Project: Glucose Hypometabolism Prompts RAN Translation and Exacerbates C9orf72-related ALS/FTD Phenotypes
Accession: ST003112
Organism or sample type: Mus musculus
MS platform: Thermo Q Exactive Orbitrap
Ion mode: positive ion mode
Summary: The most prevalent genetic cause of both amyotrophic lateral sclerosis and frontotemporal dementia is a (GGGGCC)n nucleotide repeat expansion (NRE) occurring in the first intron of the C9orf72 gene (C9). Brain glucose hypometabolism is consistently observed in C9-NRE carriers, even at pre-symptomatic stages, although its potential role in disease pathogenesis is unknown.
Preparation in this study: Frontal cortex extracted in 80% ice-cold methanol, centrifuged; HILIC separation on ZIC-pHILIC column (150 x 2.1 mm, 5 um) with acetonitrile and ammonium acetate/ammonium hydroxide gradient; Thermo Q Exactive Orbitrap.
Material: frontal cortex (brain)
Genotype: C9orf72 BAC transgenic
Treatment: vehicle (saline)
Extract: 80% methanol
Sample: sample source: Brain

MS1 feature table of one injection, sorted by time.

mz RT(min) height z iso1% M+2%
320.108 14.22 2.6e4 - - -
183.061 14.22 2.6e4 - - -
235.117 14.22 2.1e4 - - -
236.072 14.22 1.9e4 - - -
161.134 14.24 6.0e4 - - -
372.214 14.24 5.5e4 - - -
195.087 14.24 2.4e4 - - -
145.108 14.24 2.2e4 - - -
182.138 14.24 2.0e4 - - -
143.106 14.24 1.9e4 - - -
167.117 14.24 1.8e4 - - -
184.133 14.24 1.6e4 - - -
245.076 14.27 7.2e4 - - -
161.121 14.27 6.9e4 - - -
161.122 14.27 6.4e4 - - -
218.149 14.27 6.0e4 - - -
212.148 14.27 5.9e4 - - -
373.047 14.27 4.4e4 - - -
398.981 14.27 2.9e4 - - -
285.068 14.27 2.6e4 - - -
186.148 14.27 2.4e4 - - -
191.081 14.27 2.0e4 - - -
209.138 14.27 1.9e4 - - -
191.127 14.27 1.9e4 - - -
72.081 14.31 8.3e4 - - -
183.109 14.31 6.8e4 - - -
162.125 14.33 8.1e4 - - -
222.005 14.33 2.0e4 - - -
98.071 14.33 1.6e4 - - -
249.071 14.35 2.2e5 1 8 -
291.081 14.35 8.9e4 - - -
121.076 14.35 2.1e4 - - -
163.050 14.35 1.6e4 - - -
152.106 14.35 1.6e4 - - -
313.063 14.37 5.6e4 - - -
161.139 14.37 1.8e4 - - -
271.053 14.40 2.8e4 - - -
330.000 14.40 1.6e4 - - -
308.019 14.42 8.8e4 - - -
110.071 14.42 2.0e4 - - -
